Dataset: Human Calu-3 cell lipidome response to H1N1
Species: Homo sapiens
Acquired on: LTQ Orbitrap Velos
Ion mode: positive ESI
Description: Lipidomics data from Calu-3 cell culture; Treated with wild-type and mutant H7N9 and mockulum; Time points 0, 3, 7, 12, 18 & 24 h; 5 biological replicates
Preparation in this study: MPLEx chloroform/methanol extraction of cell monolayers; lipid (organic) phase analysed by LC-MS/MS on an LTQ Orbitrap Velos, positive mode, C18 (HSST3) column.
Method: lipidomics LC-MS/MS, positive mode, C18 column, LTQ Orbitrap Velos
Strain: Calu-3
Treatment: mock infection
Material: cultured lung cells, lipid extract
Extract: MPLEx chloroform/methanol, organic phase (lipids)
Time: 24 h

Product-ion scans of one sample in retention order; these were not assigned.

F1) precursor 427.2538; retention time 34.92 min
large: 194.9959, 196.9751, 197.0115, 210.9908, 213.0064, 214.9855, 229.0014, 247.0635, 263.0584, 265.0741, 279.0534, 279.0898, 281.0692, 297.0639, 427.2514 | small: 111.0441, 179.0010, 180.9801, 198.9907, 277.0745, 295.0847, 347.1527

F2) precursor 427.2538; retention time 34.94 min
large: 129.0302, 178.9883, 247.0260, 261.0113, 269.1368, 287.1969, 329.1093 | small: 111.1102, 164.9424, 194.9504, 262.0619, 263.0674, 279.1290, 315.2961, 330.2402, 343.1490, 345.1700, 347.2206, 367.2753, 409.3513, 410.3736, 411.1919

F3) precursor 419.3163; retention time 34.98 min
large: 85.0866, 127.0523, 141.0677, 261.0755, 275.0531, 289.0661, 293.2259 | small: 71.0634, 148.9485, 279.0742, 307.1760

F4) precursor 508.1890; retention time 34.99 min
large: 237.0299, 459.1346, 490.3625 | small: 311.0776, 354.3409, 449.9448

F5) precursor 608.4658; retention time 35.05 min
large: 184.1290, 413.1187, 523.4102, 525.8995, 547.4174, 548.2911, 552.4973 | small: 167.9875, 195.1993, 260.1702, 271.0419, 478.9575, 480.2862, 481.7738, 509.4543, 535.9575, 550.9862, 564.3650, 567.1714, 591.3408, 593.1664, 601.1972

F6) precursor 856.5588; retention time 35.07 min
large: 183.9869, 283.0195, 284.0237, 574.4749, 576.5261, 596.5374, 618.3267, 671.7433, 769.4594, 771.5541, 796.7681, 797.7479, 815.3649, 822.4939, 838.1833, 838.8430, 839.6952 | small: 505.3702, 521.3632, 755.6249, 782.4407, 848.1472

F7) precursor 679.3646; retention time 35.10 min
large: 184.0726, 380.0436, 388.1762, 604.1029, 621.4858, 647.4831, 661.3508, 662.4054, 670.2150 | small: 215.0988, 291.2881, 389.2617, 407.3596, 425.7610, 493.4394, 561.3101, 586.5052, 588.5851, 616.8130, 619.4163, 620.6378, 657.6304

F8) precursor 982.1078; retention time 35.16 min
large: 473.0519, 577.6309, 578.7029, 896.5825, 902.6659, 921.7976, 963.6819, 965.0212 | small: 357.0335, 384.1661, 501.2236, 601.0188, 614.3726, 725.4387, 836.6724, 880.6797, 895.6107, 901.5601, 918.4746, 946.6183, 947.5646, 965.8271

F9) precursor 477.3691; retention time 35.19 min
large: 161.0749, 223.0092, 269.2173, 331.0536, 333.1852, 364.2173, 365.0334, 378.9160, 387.3221, 395.7668, 416.6537, 418.2083, 419.4770, 431.3973, 434.9452, 453.0875, 458.9418, 460.3261, 461.2928 | small: 249.2431, 342.9697, 427.4504

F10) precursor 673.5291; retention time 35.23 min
large: 184.1101, 614.4115, 655.6902 | small: 288.0535, 341.2269, 490.5334, 493.5882, 495.3418, 514.3425, 529.7893, 539.3741, 541.5071, 555.4960, 569.3531, 573.0285, 575.7040, 611.3651, 617.3136, 629.1038, 646.1133, 650.0505, 667.9960

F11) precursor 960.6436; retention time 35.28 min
large: 558.6230, 653.6276, 718.6609, 765.7136, 782.7072, 793.6730, 798.5917, 806.1313, 814.4360, 840.5164, 841.6151, 875.5693, 900.3762, 902.6097, 923.9675, 938.5720, 941.7328, 942.7859, 943.6327, 948.6475 | small: 887.3787, 920.6262

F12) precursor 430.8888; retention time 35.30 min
large: 311.3174, 318.9132, 320.8802 | small: 208.9900, 210.8955

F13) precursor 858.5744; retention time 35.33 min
large: 184.0643, 492.2648, 516.6636, 576.2876, 597.4779, 598.5600, 662.5773, 673.6299, 698.9794, 771.5305, 774.5211, 798.5283, 799.7150, 800.7054, 840.6934, 841.6835 | small: 283.1128, 643.5552, 706.3168, 776.4036, 792.7609, 824.5369

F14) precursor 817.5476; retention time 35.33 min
large: 120.9660, 184.0730, 283.0190, 313.2729, 385.2743, 407.2540, 433.2333, 479.2092, 505.2348 | small: 92.9021, 150.1140, 185.0777, 188.9221, 313.9280, 378.3008, 383.7930, 444.1893, 459.2462, 512.8342, 673.8333, 701.5239

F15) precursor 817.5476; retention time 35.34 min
large: 433.3165, 459.3158, 479.2698, 505.2364, 507.3499, 799.6168 | small: 184.1279, 184.9863, 283.0163, 407.4727, 431.1640, 457.2070, 461.2454, 463.2879, 481.3065, 632.5370, 688.5526, 719.5691, 744.5563, 757.6202, 758.6730, 800.5265

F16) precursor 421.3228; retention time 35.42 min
large: 127.1298, 128.1126, 263.2236, 275.1199, 276.2606, 277.2587, 291.1525, 294.1725, 295.1606, 309.1740, 363.3031, 377.3701, 385.3490, 389.4036, 403.3016 | small: 85.0259, 151.1702, 155.0291, 262.1660, 280.2135, 305.0339, 361.1814

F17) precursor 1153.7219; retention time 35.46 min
large: 490.6935, 566.2613, 661.3735, 689.4755, 739.5326, 770.2748, 846.7772, 897.1382, 903.5287, 928.3051, 943.9675, 965.4791, 966.1316, 986.5980, 1007.7103, 1052.1289, 1078.3029, 1105.8219, 1136.1241 | small: 812.2203, 881.3557, 1108.3799

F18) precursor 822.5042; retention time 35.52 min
large: 386.1188, 604.3286, 822.5073 | small: 604.9672, 763.5171, 804.4521

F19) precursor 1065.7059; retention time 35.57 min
large: 483.2951, 499.6584, 503.3650, 532.1516, 636.1039, 658.5889, 783.1678, 806.0458, 847.7101, 891.5668, 903.9897, 904.7135, 925.9802, 976.4695, 980.7081, 985.5028, 997.0730, 998.5219, 1002.5713, 1041.8983, 1047.3575, 1048.6559

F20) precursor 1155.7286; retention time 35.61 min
large: 745.9026, 1070.7156, 1099.5037, 1121.6687, 1137.5442, 1147.1617 | small: 683.3181, 783.6514, 820.2438, 850.7262, 886.6189, 898.6567, 929.6454, 940.9037, 960.3287, 980.9943, 989.4919, 1026.2484, 1095.5929, 1111.6995, 1139.0049, 1152.2552

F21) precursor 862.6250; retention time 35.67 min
large: 450.4997, 520.5516, 536.6359, 580.3154, 592.3979, 645.4495, 655.6849, 677.6041, 679.6129, 724.5396, 739.5096, 742.8088, 743.5378, 764.6210, 775.5446, 781.3038, 792.9454, 802.5414, 803.5505, 826.7754, 844.7606, 845.6879

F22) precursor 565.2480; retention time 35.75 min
large: 509.2229, 547.3981 | small: 171.1455, 307.1700, 363.2435, 453.2300, 510.3083, 535.2352, 546.4367, 548.4666

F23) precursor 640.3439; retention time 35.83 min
large: 249.0136, 278.0856, 284.3484, 323.0359, 336.3625, 345.3803, 458.2390, 495.1771, 560.2128, 583.2097, 584.1422, 597.3277, 599.4731, 608.4498, 622.3235, 624.1469, 631.2385, 633.4722 | small: 401.9998, 403.1534, 555.8367

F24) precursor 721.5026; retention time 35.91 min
large: 184.0731, 185.0768 | small: 100.1121, 124.9999

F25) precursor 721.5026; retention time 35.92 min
large: 184.0765, 185.0131, 325.2849, 335.2461, 381.4310, 459.3425, 465.3151, 533.4447, 559.1964, 597.5991, 601.4327, 605.2567, 611.4287, 636.2465, 636.8585, 661.5057, 665.1400, 677.5116, 678.3794, 702.5521, 703.6694, 704.5802

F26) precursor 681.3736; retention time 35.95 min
large: 316.0764, 327.3651, 359.1453, 369.2785, 370.4344, 397.3100, 426.1646, 483.4678, 493.3660, 564.6315, 583.5132, 594.4858, 621.9282, 649.8071, 652.3810, 659.4274, 663.2996, 664.1057, 665.1262, 667.9803, 671.6249, 673.2625

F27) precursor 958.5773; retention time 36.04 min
large: 517.3859, 603.1411, 694.3593, 775.6718, 782.7920, 796.7792, 816.5599, 818.3431, 822.9044, 837.4137, 839.4591, 857.8187, 871.6790, 873.0432, 873.9313, 897.8732, 898.9777, 899.8661, 922.6315, 931.3221, 940.7079, 941.6587

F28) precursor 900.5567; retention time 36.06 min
large: 184.0731, 286.9901, 815.4750 | small: 97.9121, 118.0915, 309.9241, 343.1552, 394.7730, 448.0866, 450.0539, 724.0542

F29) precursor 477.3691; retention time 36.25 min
large: 291.2792, 311.3844, 345.3668, 349.3026, 365.2894, 392.0211, 393.1079, 403.3291, 417.2079, 418.2346, 433.3339, 436.0235, 459.3851, 460.2863, 461.3318 | small: 212.9025, 223.2585, 337.2740, 415.2484, 419.4166, 420.0315, 421.3742

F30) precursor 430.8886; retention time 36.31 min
large: 311.3597, 318.8874, 320.9044 | small: 208.9077, 210.9103, 312.2865, 343.1186, 412.4254, 413.2783

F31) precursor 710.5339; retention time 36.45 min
large: 184.0479, 575.5200, 692.4677 | small: 155.0191, 219.2397, 227.2561, 237.2244, 265.3187, 275.1813, 303.2781, 321.3221, 342.2144, 373.2830, 391.0219, 401.4355, 419.2744, 457.5258, 475.5004, 611.9480, 651.1781, 674.2819, 683.2521

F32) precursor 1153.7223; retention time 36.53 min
large: 369.2086, 433.7849, 484.4435, 673.3348, 721.1418, 805.1112, 881.5590, 943.8436, 1002.4548, 1035.2814, 1037.5574, 1042.9026, 1063.5579, 1066.2001, 1097.9908, 1101.3905, 1110.6906, 1115.6433, 1117.1344, 1133.0879, 1135.6328, 1136.3336

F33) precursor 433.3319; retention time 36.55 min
large: 98.9842, 208.9528, 210.9499 | small: 212.9465, 320.9193, 322.9159

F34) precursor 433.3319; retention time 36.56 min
large: 210.9490, 318.8761, 320.8694, 322.8429 | small: 127.0301, 141.0111, 208.9123, 275.0837, 293.1503, 307.1461, 319.8872, 321.8547, 323.8842, 415.3300

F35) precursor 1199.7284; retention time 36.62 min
large: 463.2864, 746.8350, 760.5847, 769.7610, 838.7343, 842.3516, 844.3134, 865.2982, 885.7067, 886.5934, 927.7500, 996.7977, 1062.7904, 1113.3511, 1114.7267, 1125.6294, 1153.6686, 1160.7284, 1163.5184, 1164.8761, 1179.1207, 1182.9852

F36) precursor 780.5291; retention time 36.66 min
large: 184.0324, 562.3065, 597.5981, 682.6086, 720.4930, 721.5311, 762.4280 | small: 411.1875, 525.3629, 575.5859, 639.4983, 657.6052, 664.4451, 679.2188, 696.6193, 707.3606, 717.7048, 719.5631, 724.2971, 737.6735, 752.6500, 763.4789

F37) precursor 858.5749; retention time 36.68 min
large: 184.0389, 503.2728, 560.3587, 620.4705, 673.6195, 755.2986, 771.6083, 773.7145, 778.4606, 798.6711, 799.6556, 800.6106, 840.6133, 841.7854 | small: 496.1639, 522.2744, 549.4103, 618.6893, 658.4862, 772.6486, 815.4126, 839.6532

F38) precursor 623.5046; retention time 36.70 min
large: 337.2920, 339.2965, 434.3128, 477.5461, 511.2552, 567.3959 | small: 187.1255, 245.3076, 267.2736, 269.2574, 271.2224, 340.8315, 343.3607, 361.3351, 379.1926, 465.3760, 510.1620, 525.5153, 566.3352, 605.9200, 617.6431, 621.2822

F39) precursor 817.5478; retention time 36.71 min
large: 184.0732, 195.0022, 313.2723, 380.2470, 433.2312, 505.2319 | small: 102.0507, 116.9477, 120.9663, 136.8806, 176.9951, 185.0772, 268.8316, 283.0152, 306.3319, 367.8150, 389.4236, 407.2558, 429.0789, 471.9779

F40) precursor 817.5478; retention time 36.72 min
large: 380.2477, 433.2699, 505.2975, 507.3245, 638.8365, 645.5390, 732.6193, 744.2802, 758.3383, 799.5358, 800.6080 | small: 184.0432, 309.1042, 313.0737, 407.2682, 431.1935, 688.3872, 698.6516, 743.2872, 757.1180, 771.3948, 795.4174

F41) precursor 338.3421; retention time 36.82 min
large: 303.2770, 321.2854, 338.3412 | small: 111.1378, 125.1058, 135.1454, 149.1828, 163.1605, 184.2253, 191.0991, 198.1678, 207.2469, 212.2087, 219.2386, 226.2484, 240.2354, 254.1653, 264.3329, 265.2791, 268.2268, 296.2934, 320.3191

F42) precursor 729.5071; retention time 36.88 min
large: 221.0038, 311.3076, 339.2936, 485.4893, 503.1799, 511.4598, 589.5203, 669.5209, 670.5896, 672.4825, 673.4440, 686.5208, 687.5016, 711.4214, 713.4883, 714.6187, 716.2914 | small: 353.3929, 545.4907, 628.2910, 668.4380, 671.4669

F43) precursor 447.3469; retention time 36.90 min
large: 99.0825, 141.0993, 279.1678, 289.1336, 303.2962, 307.1443, 312.1411, 325.3526, 389.2903, 391.1979, 402.2570, 403.4221, 429.4314, 431.1277 | small: 209.2141, 320.3244, 335.2587, 355.3394, 387.0013, 392.1818, 419.9911, 438.4542

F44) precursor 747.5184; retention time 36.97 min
large: 183.9834, 729.5546 | small: 185.0469, 339.3001, 461.3869, 475.3113, 482.4202, 606.4880, 615.2675, 649.6145, 687.5613, 688.7163, 703.5026, 730.5804

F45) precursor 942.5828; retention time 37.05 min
large: 554.6320, 679.6525, 738.1693, 781.6566, 801.0287, 824.5175, 849.7842, 857.6455, 865.5419, 881.3923, 882.4432, 885.2646, 901.2513, 924.4781, 925.5144, 942.5785 | small: 421.4680, 604.0958, 605.5940, 614.2725, 735.3562, 910.7064

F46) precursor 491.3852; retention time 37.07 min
large: 253.2443, 403.1398, 431.3701, 433.1977, 435.3127, 455.2345, 473.2062, 474.0998, 482.3301 | small: 195.0662, 255.1845, 307.1944, 310.0446, 335.1362, 336.2790, 381.2712, 385.1618, 432.3237, 445.4076, 448.1299, 461.3776, 463.3174

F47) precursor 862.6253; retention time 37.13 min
large: 520.5819, 538.5893, 775.6295, 803.3345, 844.5702, 845.5995 | small: 184.0428, 461.6627, 477.0612, 505.1217, 506.7411, 523.1300, 524.2745, 634.6530, 677.5725, 679.7061, 718.4836, 724.3981, 800.8207, 803.9712, 805.0660, 819.4020

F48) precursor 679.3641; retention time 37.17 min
large: 184.0731, 185.0768, 186.0777 | small: 306.0175, 448.2331, 468.1917, 539.1689, 576.8351, 596.4279, 655.7307

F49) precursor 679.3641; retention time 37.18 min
large: 184.0080, 185.1618, 227.2440, 249.2106, 309.2856, 311.3099, 388.3412, 413.4076, 424.3003, 533.6998, 549.5484, 569.3414, 594.5177, 595.6814, 605.4365, 621.3592, 623.2888, 635.4445, 660.8137 | small: 339.1260, 666.0630

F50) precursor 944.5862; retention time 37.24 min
large: 542.2206, 588.1980, 589.2391, 607.1934, 683.3660, 684.5674, 782.6520, 824.6375, 857.5847, 864.6125, 881.5950, 884.3007, 886.6205, 926.4993 | small: 723.0085, 812.7588, 823.7133, 859.5735, 862.6455, 902.9338, 909.4586, 927.8390

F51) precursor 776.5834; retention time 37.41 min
large: 184.0377, 758.5697 | small: 504.4209, 575.7333, 577.5023, 591.4971, 646.4631, 715.4084, 716.3700, 717.6831, 748.6234, 759.2765

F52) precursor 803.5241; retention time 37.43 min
large: 184.0733, 185.0770, 339.2896 | small: 125.0004, 311.2368, 365.2736, 385.2742

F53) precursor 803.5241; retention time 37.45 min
large: 184.0262, 293.1968, 304.1133, 311.3390, 339.2877, 365.0580, 385.2283, 465.3195, 475.1303, 485.4164, 575.4462, 649.5407, 663.1238, 683.5265, 723.6460, 729.6920, 785.5193 | small: 225.1110, 463.0046, 478.0147, 742.3833, 789.3218

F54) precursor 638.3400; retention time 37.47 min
large: 311.2927, 526.1833, 581.2397, 582.2461 | small: 106.8951, 150.1256, 174.0465, 232.0692, 258.0413, 283.2673, 289.7787, 292.7204, 294.2258, 313.3434, 318.0157, 379.2761, 393.0853, 394.0945, 486.6801, 525.1810, 530.7482, 589.1669

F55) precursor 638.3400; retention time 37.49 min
large: 491.3342, 581.2891, 582.3307, 583.2668 | small: 142.0471, 326.2701, 378.3005, 415.4254, 437.3361, 449.2061, 492.4584, 493.3632, 518.4734, 524.4238, 528.5415, 550.9843, 578.2961, 612.4594, 620.2194, 629.3945, 636.3605

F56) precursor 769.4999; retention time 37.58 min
large: 120.9662, 184.0732, 195.0027, 311.2582, 313.2737, 333.2398, 337.2739, 339.2893, 359.2564, 361.2704, 431.2168, 433.2321, 457.2329, 459.2482 | small: 95.0859, 121.1009, 146.9821, 176.9917, 185.0770, 413.2052, 441.2413, 710.5172

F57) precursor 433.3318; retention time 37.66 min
large: 99.0865, 127.0399, 141.0401, 275.0926, 289.0844, 293.1185, 307.1224, 320.8611, 322.8612 | small: 149.0250, 166.9732, 208.9381, 210.8933, 260.9921, 319.1281, 321.9340, 324.0543, 415.3993

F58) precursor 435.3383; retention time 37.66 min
large: 98.9844, 208.9534, 210.9502 | small: 149.0240, 212.9471, 322.9160

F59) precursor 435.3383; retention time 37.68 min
large: 127.1113, 210.9684, 320.9003, 322.9162, 324.9142, 417.3965 | small: 128.1696, 141.1350, 142.1277, 208.9752, 276.1767, 277.2020, 290.2119, 291.2004, 294.3234, 295.2640, 308.2235, 309.2017, 321.9946, 323.8954, 325.9353, 418.3003

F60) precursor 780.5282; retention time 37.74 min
large: 146.9817, 184.0730, 597.4849, 721.4768 | small: 185.0771, 186.0778, 575.5005, 639.5013, 737.4604
